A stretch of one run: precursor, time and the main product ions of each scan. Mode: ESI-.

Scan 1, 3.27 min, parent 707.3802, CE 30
Mass:
353.088, 191.056, 179.035, 173.045
Abundance:
0.412, 1.000, 0.125, 0.190

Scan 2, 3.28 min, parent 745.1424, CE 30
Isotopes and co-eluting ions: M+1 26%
Mass:
391.044, 353.086
Abundance:
1.000, 0.064

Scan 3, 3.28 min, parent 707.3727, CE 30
Mass:
353.088, 191.056, 179.035, 173.045
Abundance:
0.407, 1.000, 0.126, 0.176

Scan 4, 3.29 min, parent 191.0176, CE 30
Mass:
111.043, 111.010, 109.029, 108.022
Abundance:
0.296, 0.461, 1.000, 0.539

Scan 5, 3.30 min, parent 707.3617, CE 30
Mass:
353.088, 191.056, 179.035, 173.045
Abundance:
0.387, 1.000, 0.132, 0.165

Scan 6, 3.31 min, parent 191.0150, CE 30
Mass:
127.040, 109.028, 108.021
Abundance:
0.670, 1.000, 0.786

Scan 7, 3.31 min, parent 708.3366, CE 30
Mass:
354.092, 353.088, 192.059, 191.056, 180.039, 179.035, 174.048, 173.045
Abundance:
0.275, 0.285, 0.303, 1.000, 0.037, 0.128, 0.051, 0.175

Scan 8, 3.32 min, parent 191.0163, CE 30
Mass:
108.022
Abundance:
1.000

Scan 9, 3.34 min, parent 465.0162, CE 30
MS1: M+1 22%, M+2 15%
Mass:
385.058, 375.067, 352.071, 303.087, 192.996, 191.056
Abundance:
0.093, 0.073, 0.055, 0.124, 0.388, 1.000

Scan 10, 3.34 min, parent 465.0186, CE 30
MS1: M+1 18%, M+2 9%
Mass:
385.058, 375.069, 303.089, 244.072, 208.990, 192.997, 191.056, 172.899, 125.025, 110.975
Abundance:
0.099, 0.074, 0.134, 0.089, 0.105, 0.635, 1.000, 0.071, 0.085, 0.086

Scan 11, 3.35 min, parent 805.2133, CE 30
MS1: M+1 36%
Mass:
805.203, 463.090, 353.089, 327.072, 289.072, 263.076, 221.066, 191.056, 179.057, 165.019
Abundance:
0.105, 0.231, 0.582, 0.172, 0.058, 0.394, 0.102, 1.000, 0.265, 0.279

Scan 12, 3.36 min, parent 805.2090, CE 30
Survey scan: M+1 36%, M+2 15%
Mass:
805.210, 463.087, 353.088, 327.071, 323.095, 263.077, 221.067, 191.055, 179.057, 165.020
Abundance:
0.106, 0.292, 0.858, 0.258, 0.093, 0.521, 0.147, 1.000, 0.443, 0.424

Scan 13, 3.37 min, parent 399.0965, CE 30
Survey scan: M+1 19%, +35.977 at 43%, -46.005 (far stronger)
Mass:
191.056, 191.036, 176.011, 173.045, 135.042
Abundance:
1.000, 0.201, 0.265, 0.194, 0.119

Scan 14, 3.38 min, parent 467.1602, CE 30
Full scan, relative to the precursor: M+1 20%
Mass:
467.159, 409.115, 241.004, 191.057
Abundance:
1.000, 0.090, 0.040, 0.099

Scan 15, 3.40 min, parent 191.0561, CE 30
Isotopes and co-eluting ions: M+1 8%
Mass:
111.007
Abundance:
1.000

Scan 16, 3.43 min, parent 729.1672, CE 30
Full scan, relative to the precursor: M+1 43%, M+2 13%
Mass:
375.070
Abundance:
1.000

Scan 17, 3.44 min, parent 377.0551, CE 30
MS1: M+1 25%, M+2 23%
Mass:
241.003, 138.973, 135.043
Abundance:
0.784, 0.476, 1.000

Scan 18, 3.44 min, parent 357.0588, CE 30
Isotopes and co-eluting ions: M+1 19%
Mass:
203.072, 109.030
Abundance:
0.776, 1.000

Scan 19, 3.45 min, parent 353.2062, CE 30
Mass:
191.056, 173.045, 135.044, 127.040
Abundance:
1.000, 0.075, 0.097, 0.042

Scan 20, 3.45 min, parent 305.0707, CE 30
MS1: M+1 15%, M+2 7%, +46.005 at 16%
Mass:
225.112, 147.081
Abundance:
0.755, 1.000

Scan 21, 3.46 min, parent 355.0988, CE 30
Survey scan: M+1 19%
Mass:
193.061, 192.060, 191.058, 175.041, 160.015, 134.036, 111.047
Abundance:
1.000, 0.542, 0.578, 0.841, 0.915, 0.257, 0.187

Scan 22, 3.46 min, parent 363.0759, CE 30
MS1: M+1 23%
Mass:
363.075
Abundance:
1.000

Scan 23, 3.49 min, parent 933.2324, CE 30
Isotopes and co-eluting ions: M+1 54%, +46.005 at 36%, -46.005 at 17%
Mass:
933.235, 771.180, 609.150, 339.048, 305.071
Abundance:
0.570, 1.000, 0.093, 0.044, 0.068

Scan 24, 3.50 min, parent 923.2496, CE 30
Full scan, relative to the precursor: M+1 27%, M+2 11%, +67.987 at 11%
Mass:
923.247, 891.231, 891.209, 761.191, 729.170, 461.108, 327.050, 299.057, 284.032
Abundance:
0.265, 0.163, 0.176, 0.320, 1.000, 0.196, 0.285, 0.319, 0.178

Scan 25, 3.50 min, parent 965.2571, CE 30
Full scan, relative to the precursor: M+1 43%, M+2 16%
Mass:
965.256, 933.232, 803.200, 771.181, 383.096
Abundance:
1.000, 0.760, 0.331, 0.920, 0.180

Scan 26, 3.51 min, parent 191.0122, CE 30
Mass:
109.029
Abundance:
1.000

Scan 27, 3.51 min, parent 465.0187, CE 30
Mass:
303.087, 285.077, 259.096, 244.073, 192.996, 191.056, 166.028, 151.039, 137.024, 125.024
Abundance:
1.000, 0.125, 0.079, 0.205, 0.354, 0.669, 0.083, 0.117, 0.907, 0.119

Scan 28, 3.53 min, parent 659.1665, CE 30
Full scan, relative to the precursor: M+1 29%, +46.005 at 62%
Mass:
305.071, 191.056
Abundance:
1.000, 0.038

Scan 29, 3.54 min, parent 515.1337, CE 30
Mass:
353.085, 323.078, 191.057, 179.034, 173.047, 161.024
Abundance:
0.084, 0.601, 1.000, 0.263, 0.118, 0.227

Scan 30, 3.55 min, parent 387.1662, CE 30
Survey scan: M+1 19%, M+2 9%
Mass:
163.112
Abundance:
1.000

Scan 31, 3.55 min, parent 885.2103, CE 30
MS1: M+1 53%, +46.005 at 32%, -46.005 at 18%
Mass:
885.209, 531.114, 369.083, 353.087
Abundance:
0.202, 1.000, 0.427, 0.045

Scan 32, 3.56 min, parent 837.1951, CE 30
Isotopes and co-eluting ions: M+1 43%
Mass:
305.184, 305.071
Abundance:
0.033, 1.000

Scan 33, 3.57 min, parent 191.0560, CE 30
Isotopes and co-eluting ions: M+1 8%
Mass:
108.020
Abundance:
1.000

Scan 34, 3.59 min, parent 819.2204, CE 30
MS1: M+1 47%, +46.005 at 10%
Mass:
477.492, 477.105, 353.089, 327.072, 315.051, 311.079, 263.077, 191.055, 179.056, 165.020
Abundance:
0.051, 1.000, 0.082, 0.441, 0.109, 0.045, 0.141, 0.086, 0.128, 0.101

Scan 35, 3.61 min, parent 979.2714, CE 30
Mass:
979.273, 947.250, 785.196, 625.145, 361.755
Abundance:
1.000, 0.172, 0.814, 0.077, 0.047

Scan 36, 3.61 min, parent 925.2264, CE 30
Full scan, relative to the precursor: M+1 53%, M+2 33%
Mass:
925.221, 597.146, 477.105, 463.088, 461.131, 443.122, 435.089, 383.100, 341.088, 299.076
Abundance:
0.515, 0.112, 0.126, 0.465, 0.791, 0.317, 0.119, 0.151, 0.541, 1.000

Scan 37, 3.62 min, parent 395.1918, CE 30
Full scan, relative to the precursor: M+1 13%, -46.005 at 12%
Mass:
119.034
Abundance:
1.000

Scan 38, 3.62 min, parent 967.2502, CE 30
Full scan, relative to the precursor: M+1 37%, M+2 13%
Mass:
967.260, 805.210, 804.213, 639.154, 621.153, 503.140, 485.129, 477.107, 383.098, 341.088
Abundance:
1.000, 0.762, 0.242, 0.185, 0.229, 0.751, 0.324, 0.130, 0.944, 0.527

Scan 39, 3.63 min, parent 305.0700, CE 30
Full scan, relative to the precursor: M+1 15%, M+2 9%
Mass:
225.113, 155.776, 147.082
Abundance:
1.000, 0.159, 0.566

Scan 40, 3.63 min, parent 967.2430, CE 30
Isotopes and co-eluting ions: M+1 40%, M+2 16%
Mass:
967.249, 805.211, 639.160, 621.147, 503.141, 485.130, 477.103, 463.090, 383.099, 341.088
Abundance:
0.948, 0.363, 0.286, 0.245, 0.578, 0.469, 0.158, 0.168, 1.000, 0.520

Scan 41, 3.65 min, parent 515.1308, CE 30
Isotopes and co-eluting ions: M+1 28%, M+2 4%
Mass:
471.157, 323.081, 281.046, 191.057, 179.034, 173.045, 161.024, 145.029, 135.046, 133.029
Abundance:
0.159, 0.095, 0.086, 0.404, 0.335, 0.265, 1.000, 0.071, 0.135, 0.105

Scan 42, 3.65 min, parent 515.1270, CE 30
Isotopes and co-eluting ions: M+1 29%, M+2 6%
Mass:
515.122, 471.150, 341.068, 323.077, 191.055, 179.034, 173.045, 161.024, 135.044, 133.030
Abundance:
0.101, 0.112, 0.088, 0.146, 0.514, 0.249, 0.347, 1.000, 0.123, 0.128

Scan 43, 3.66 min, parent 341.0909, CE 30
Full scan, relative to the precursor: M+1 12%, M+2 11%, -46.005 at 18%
Mass:
341.092, 186.173, 138.972, 137.024
Abundance:
1.000, 0.100, 0.078, 0.167

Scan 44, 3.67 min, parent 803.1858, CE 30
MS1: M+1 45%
Mass:
803.183, 641.154, 623.143, 515.119, 449.089, 353.089, 335.080, 297.039, 191.056, 179.037
Abundance:
0.855, 1.000, 0.370, 0.456, 0.815, 0.983, 0.261, 0.473, 0.295, 0.334

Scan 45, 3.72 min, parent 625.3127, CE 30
Mass:
445.079, 301.035, 300.028, 271.025, 178.999
Abundance:
0.031, 0.155, 1.000, 0.047, 0.039

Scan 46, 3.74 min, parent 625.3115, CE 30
Mass:
301.036, 300.028, 271.025, 178.998
Abundance:
0.137, 1.000, 0.049, 0.041

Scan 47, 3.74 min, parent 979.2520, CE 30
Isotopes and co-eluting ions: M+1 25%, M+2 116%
Mass:
979.254, 947.247, 817.224, 785.196, 785.157, 625.142, 353.087, 191.057
Abundance:
0.137, 0.104, 0.119, 0.690, 0.095, 1.000, 0.428, 0.122

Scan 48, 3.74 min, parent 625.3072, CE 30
Mass:
445.078, 301.036, 300.028, 271.025, 178.998
Abundance:
0.030, 0.158, 1.000, 0.049, 0.035

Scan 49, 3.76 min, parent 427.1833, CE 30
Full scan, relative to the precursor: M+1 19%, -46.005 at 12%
Mass:
410.783, 249.135, 161.024
Abundance:
0.207, 1.000, 0.360

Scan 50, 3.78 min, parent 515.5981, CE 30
Mass:
354.092, 353.087, 192.059, 191.056, 180.038, 179.035, 174.049, 173.045, 161.024, 135.045
Abundance:
0.163, 0.141, 0.180, 0.693, 0.336, 0.949, 0.272, 1.000, 0.141, 0.295

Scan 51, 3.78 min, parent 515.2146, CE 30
Mass:
353.088, 335.078, 191.056, 179.035, 173.045, 161.024, 155.035, 137.024, 135.045
Abundance:
0.241, 0.096, 0.713, 1.000, 0.936, 0.156, 0.088, 0.041, 0.273

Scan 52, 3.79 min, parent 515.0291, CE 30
Mass:
353.088, 335.078, 191.056, 179.035, 173.045, 161.024, 155.035, 137.024, 135.045
Abundance:
0.242, 0.100, 0.743, 1.000, 0.883, 0.141, 0.086, 0.041, 0.269

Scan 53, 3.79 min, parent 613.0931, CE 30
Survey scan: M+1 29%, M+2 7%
Mass:
516.124, 515.122, 372.886, 353.088, 335.075, 289.075, 191.056, 179.035, 173.043, 135.046
Abundance:
0.125, 0.620, 0.072, 1.000, 0.149, 0.097, 0.221, 0.250, 0.169, 0.077

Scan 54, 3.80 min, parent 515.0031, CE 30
Mass:
353.088, 335.078, 191.056, 179.035, 173.045, 161.024, 155.035, 137.024, 135.045
Abundance:
0.238, 0.083, 0.849, 1.000, 0.800, 0.138, 0.071, 0.035, 0.260

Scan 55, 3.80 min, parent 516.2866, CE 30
Mass:
354.092, 353.088, 192.059, 191.056, 180.038, 179.035, 174.049, 173.045, 136.048, 135.045
Abundance:
0.255, 0.151, 0.446, 1.000, 0.587, 0.999, 0.351, 0.913, 0.163, 0.370

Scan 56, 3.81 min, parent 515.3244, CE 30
Mass:
353.088, 335.078, 191.056, 179.035, 173.045, 161.024, 155.034, 137.024, 135.045
Abundance:
0.249, 0.080, 0.914, 1.000, 0.774, 0.140, 0.082, 0.033, 0.306

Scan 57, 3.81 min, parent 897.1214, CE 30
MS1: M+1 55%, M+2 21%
Mass:
516.125, 515.120, 380.993, 353.091, 301.036
Abundance:
0.077, 0.273, 1.000, 0.056, 0.824

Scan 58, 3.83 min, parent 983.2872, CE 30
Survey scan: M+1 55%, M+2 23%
Mass:
516.125, 515.119, 467.160, 467.049, 465.144
Abundance:
0.031, 0.174, 1.000, 0.031, 0.040

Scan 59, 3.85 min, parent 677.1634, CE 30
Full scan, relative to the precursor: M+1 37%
Mass:
677.169, 516.125, 515.122, 353.088, 341.088, 341.069, 323.078, 191.059, 179.035, 173.045
Abundance:
0.132, 0.141, 1.000, 0.734, 0.363, 0.113, 0.093, 0.098, 0.410, 0.276

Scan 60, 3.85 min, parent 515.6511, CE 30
Mass:
354.092, 353.088, 192.059, 191.056, 180.038, 179.035, 174.049, 173.045, 155.034, 135.045
Abundance:
0.306, 0.179, 0.385, 1.000, 0.540, 0.976, 0.295, 0.752, 0.088, 0.229

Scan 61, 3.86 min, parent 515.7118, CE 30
Mass:
354.092, 353.089, 192.060, 191.056, 180.038, 179.035, 174.049, 173.045, 136.048, 135.045
Abundance:
0.319, 0.210, 0.382, 0.901, 0.565, 1.000, 0.360, 0.995, 0.113, 0.212

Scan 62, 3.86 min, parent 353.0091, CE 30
Mass:
191.056, 179.036, 173.045, 161.024, 135.045, 134.037, 127.041, 111.043
Abundance:
1.000, 0.218, 0.327, 0.058, 0.901, 0.146, 0.038, 0.052

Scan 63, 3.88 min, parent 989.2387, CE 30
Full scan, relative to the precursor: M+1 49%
Mass:
515.121, 473.109, 353.089
Abundance:
1.000, 0.031, 0.396

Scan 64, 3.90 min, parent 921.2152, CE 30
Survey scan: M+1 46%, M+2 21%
Mass:
515.120, 405.087
Abundance:
0.053, 1.000

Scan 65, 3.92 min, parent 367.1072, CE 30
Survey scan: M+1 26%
Mass:
191.057, 134.039
Abundance:
1.000, 0.419

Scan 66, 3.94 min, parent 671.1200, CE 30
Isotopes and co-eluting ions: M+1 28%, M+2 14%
Mass:
509.091, 353.086, 335.080, 335.035, 291.043, 273.035, 247.057, 191.055, 179.034, 173.045
Abundance:
0.396, 0.208, 0.200, 0.275, 0.133, 1.000, 0.170, 0.386, 0.168, 0.309

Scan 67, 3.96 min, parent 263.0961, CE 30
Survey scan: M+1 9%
Mass:
133.069
Abundance:
1.000

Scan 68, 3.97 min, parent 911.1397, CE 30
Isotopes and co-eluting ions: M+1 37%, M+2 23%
Mass:
515.118, 405.085, 395.008, 315.051
Abundance:
0.041, 0.036, 1.000, 0.240

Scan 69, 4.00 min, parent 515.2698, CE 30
Mass:
353.088, 335.078, 191.056, 179.035, 173.045, 161.024, 155.035, 137.024, 135.045
Abundance:
0.281, 0.032, 0.645, 0.923, 1.000, 0.056, 0.061, 0.031, 0.224

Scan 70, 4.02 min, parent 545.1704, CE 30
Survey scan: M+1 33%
Mass:
545.171, 457.154, 383.139, 367.101, 323.076, 191.056, 179.035, 173.046, 161.024, 133.068
Abundance:
0.150, 0.099, 1.000, 0.100, 0.102, 0.142, 0.113, 0.131, 0.501, 0.136

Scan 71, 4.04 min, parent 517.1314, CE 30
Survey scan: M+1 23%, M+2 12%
Mass:
473.147, 355.094, 191.057, 180.038, 179.034, 174.048, 173.045, 161.024, 135.044, 133.029
Abundance:
0.123, 0.071, 0.095, 0.066, 0.252, 0.091, 0.161, 1.000, 0.110, 0.098

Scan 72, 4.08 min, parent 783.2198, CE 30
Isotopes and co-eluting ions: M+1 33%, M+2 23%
Mass:
267.091
Abundance:
1.000

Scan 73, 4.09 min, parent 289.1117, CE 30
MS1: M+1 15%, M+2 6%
Mass:
289.111
Abundance:
1.000

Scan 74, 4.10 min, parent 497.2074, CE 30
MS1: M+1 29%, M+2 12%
Mass:
497.207, 453.177, 411.135, 256.998, 213.010, 194.997, 179.036, 177.040, 161.024, 135.046
Abundance:
1.000, 0.019, 0.017, 0.234, 0.057, 0.014, 0.020, 0.154, 0.106, 0.022

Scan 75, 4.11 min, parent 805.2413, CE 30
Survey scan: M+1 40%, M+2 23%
Mass:
289.112
Abundance:
1.000

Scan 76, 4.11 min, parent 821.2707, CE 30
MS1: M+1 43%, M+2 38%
Mass:
289.217, 289.112
Abundance:
0.051, 1.000

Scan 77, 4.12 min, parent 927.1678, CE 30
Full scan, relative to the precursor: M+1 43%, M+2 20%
Mass:
409.025, 395.009, 315.051, 289.112
Abundance:
0.044, 0.963, 1.000, 0.030

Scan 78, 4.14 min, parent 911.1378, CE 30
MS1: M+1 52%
Mass:
395.132, 395.009, 315.171, 315.051, 289.112
Abundance:
0.036, 1.000, 0.032, 0.963, 0.035

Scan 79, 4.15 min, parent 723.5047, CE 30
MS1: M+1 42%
Mass:
677.661, 677.499, 289.111
Abundance:
0.037, 1.000, 0.047

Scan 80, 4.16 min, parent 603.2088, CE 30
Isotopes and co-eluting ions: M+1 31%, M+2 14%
Mass:
441.178, 441.143, 361.187, 267.124, 223.135, 191.057, 173.046
Abundance:
0.545, 0.031, 0.067, 0.176, 0.198, 0.176, 1.000

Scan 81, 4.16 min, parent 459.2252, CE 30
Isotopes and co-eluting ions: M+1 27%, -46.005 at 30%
Mass:
395.008, 273.749
Abundance:
1.000, 0.391

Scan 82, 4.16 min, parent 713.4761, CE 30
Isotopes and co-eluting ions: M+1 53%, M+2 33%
Mass:
713.476, 677.498, 487.160, 395.006, 289.113
Abundance:
1.000, 0.112, 0.034, 0.045, 0.055

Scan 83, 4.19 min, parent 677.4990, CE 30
Mass:
677.498, 535.219, 516.120, 515.119, 367.274, 353.088, 225.162, 173.045, 161.023
Abundance:
1.000, 0.046, 0.021, 0.193, 0.036, 0.150, 0.056, 0.116, 0.058

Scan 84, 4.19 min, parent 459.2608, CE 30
Mass:
113.024
Abundance:
1.000

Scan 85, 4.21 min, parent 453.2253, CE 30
Mass:
249.152, 161.024, 135.046, 133.028
Abundance:
0.040, 1.000, 0.059, 0.147

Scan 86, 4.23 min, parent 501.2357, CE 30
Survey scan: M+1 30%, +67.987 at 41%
Mass:
233.154
Abundance:
1.000

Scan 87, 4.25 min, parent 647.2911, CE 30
Mass:
603.283, 561.293, 543.283, 161.024, 143.036, 113.023
Abundance:
1.000, 0.516, 0.297, 0.601, 0.119, 0.337

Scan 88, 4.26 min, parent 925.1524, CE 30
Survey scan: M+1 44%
Mass:
409.024, 329.067
Abundance:
1.000, 0.206

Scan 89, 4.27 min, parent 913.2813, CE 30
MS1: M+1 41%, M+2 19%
Mass:
411.027, 410.028, 409.024, 329.067
Abundance:
0.042, 0.049, 1.000, 0.281

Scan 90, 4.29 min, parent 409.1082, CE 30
Mass:
329.067, 314.044, 299.020, 271.025
Abundance:
0.082, 1.000, 0.642, 0.111

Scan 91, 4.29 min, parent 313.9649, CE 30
Mass:
299.019, 271.025, 243.030, 227.033, 215.034, 201.020, 199.041
Abundance:
0.312, 1.000, 0.110, 0.052, 0.034, 0.033, 0.125

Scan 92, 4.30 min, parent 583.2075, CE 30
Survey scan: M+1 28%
Mass:
583.207, 565.196, 539.219, 497.207, 479.192, 409.023, 319.158, 299.009
Abundance:
0.179, 0.039, 0.884, 1.000, 0.064, 0.100, 0.044, 0.031

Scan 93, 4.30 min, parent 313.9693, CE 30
Mass:
299.020, 271.025, 243.029, 227.035, 215.036, 201.020, 199.040, 197.025, 171.045
Abundance:
0.369, 1.000, 0.120, 0.081, 0.050, 0.031, 0.141, 0.032, 0.052

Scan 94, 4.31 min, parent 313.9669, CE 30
Mass:
299.019, 271.025, 270.966, 270.017, 243.031, 227.034, 226.027, 199.040, 171.045, 133.034
Abundance:
0.311, 1.000, 0.042, 0.033, 0.097, 0.068, 0.034, 0.081, 0.043, 0.048

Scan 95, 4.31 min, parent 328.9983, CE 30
Mass:
314.046, 299.020, 285.045, 271.025, 243.031, 227.034, 199.042
Abundance:
0.143, 1.000, 0.040, 0.790, 0.069, 0.039, 0.030

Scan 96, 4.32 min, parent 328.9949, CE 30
Mass:
314.045, 299.020, 271.130, 271.025, 269.047, 243.030, 227.035, 199.041
Abundance:
0.116, 1.000, 0.042, 0.884, 0.034, 0.053, 0.051, 0.061

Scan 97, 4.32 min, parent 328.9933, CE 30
Mass:
314.043, 299.020, 271.024, 269.048, 243.031, 227.035
Abundance:
0.148, 1.000, 0.731, 0.035, 0.063, 0.033

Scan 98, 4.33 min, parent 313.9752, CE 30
Mass:
299.021, 271.025, 243.031, 242.022, 227.034, 215.035, 201.019, 199.040, 175.040, 171.046
Abundance:
0.311, 1.000, 0.071, 0.044, 0.087, 0.036, 0.039, 0.099, 0.035, 0.073

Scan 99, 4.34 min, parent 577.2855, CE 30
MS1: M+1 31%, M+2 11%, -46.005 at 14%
Mass:
531.281, 409.026, 221.069, 191.055, 179.035, 161.024, 149.046, 131.035, 113.023, 101.023
Abundance:
0.324, 0.232, 0.114, 0.168, 0.170, 1.000, 0.639, 0.124, 0.086, 0.134

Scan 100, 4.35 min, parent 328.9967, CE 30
Mass:
314.041, 299.123, 299.020, 271.025, 270.021, 243.030, 227.037, 199.039
Abundance:
0.083, 0.032, 1.000, 0.720, 0.042, 0.058, 0.053, 0.032

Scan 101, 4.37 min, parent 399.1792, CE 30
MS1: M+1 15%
Mass:
199.134
Abundance:
1.000

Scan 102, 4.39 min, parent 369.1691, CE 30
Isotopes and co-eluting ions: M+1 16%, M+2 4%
Mass:
201.150, 155.145
Abundance:
1.000, 0.058

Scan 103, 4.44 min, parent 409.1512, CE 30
Mass:
329.067, 314.044, 299.020, 271.025
Abundance:
0.090, 1.000, 0.509, 0.086

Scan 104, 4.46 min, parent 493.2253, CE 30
Mass:
447.224, 387.260, 331.211, 315.181, 303.214, 181.070, 180.066, 161.024, 133.029, 119.051
Abundance:
0.154, 0.238, 0.278, 0.143, 0.214, 0.496, 1.000, 0.831, 0.163, 0.153

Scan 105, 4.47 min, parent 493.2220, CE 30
Mass:
447.223, 387.259, 386.257, 331.212, 302.214, 181.070, 180.066, 163.041, 161.024, 119.049
Abundance:
0.116, 0.160, 0.106, 0.126, 0.080, 0.359, 1.000, 0.108, 0.805, 0.092

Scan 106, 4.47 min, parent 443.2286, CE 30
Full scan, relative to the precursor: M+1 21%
Mass:
281.442
Abundance:
1.000

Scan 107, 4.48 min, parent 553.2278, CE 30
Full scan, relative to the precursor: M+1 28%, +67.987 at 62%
Mass:
267.863, 161.025, 127.000, 126.879, 101.023
Abundance:
0.226, 0.128, 1.000, 0.112, 0.128

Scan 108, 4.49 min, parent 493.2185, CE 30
Mass:
387.256, 349.218, 331.207, 330.206, 303.215, 211.152, 181.070, 180.066, 163.039, 161.023
Abundance:
0.287, 0.140, 0.133, 0.103, 0.118, 0.099, 0.629, 1.000, 0.089, 0.602

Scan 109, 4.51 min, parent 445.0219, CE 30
Mass:
257.025
Abundance:
1.000

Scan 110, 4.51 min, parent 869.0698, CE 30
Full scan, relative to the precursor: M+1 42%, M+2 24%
Mass:
527.025, 445.023, 423.039, 343.083
Abundance:
0.037, 0.425, 1.000, 0.414

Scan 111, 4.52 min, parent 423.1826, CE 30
Mass:
343.083, 328.059, 313.036, 285.041
Abundance:
0.244, 1.000, 0.789, 0.042

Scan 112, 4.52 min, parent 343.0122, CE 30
Mass:
328.056, 313.036, 298.011, 295.208, 285.041, 270.018, 242.024
Abundance:
0.052, 1.000, 0.090, 0.031, 0.118, 0.177, 0.218

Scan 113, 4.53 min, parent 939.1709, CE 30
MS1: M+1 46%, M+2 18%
Mass:
423.172, 423.040, 343.085
Abundance:
0.037, 1.000, 0.208

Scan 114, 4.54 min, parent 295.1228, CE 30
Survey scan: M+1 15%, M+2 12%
Mass:
215.166
Abundance:
1.000

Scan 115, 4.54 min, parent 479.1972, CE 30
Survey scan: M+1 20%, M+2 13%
Mass:
479.196, 256.997, 238.984, 177.040, 168.980
Abundance:
1.000, 0.287, 0.029, 0.291, 0.031

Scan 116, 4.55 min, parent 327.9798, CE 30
Mass:
270.018, 269.047, 254.023, 242.026
Abundance:
0.883, 0.506, 0.475, 1.000

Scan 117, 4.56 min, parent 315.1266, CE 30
Mass:
315.127, 151.006
Abundance:
1.000, 0.167

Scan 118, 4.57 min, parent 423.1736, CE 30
Mass:
343.083, 328.059, 313.036, 285.041
Abundance:
0.255, 1.000, 0.789, 0.043

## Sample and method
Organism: Ipomoea batatas
Mass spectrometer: Shimadzu LCMS-9030
Sample: strain: Bellevue; material: leaves; method: reversed-phase C18, negative mode, Shimadzu LCMS-9030 qTOF; extract: 80% methanol; sample source: leaves Biological Replication
Project: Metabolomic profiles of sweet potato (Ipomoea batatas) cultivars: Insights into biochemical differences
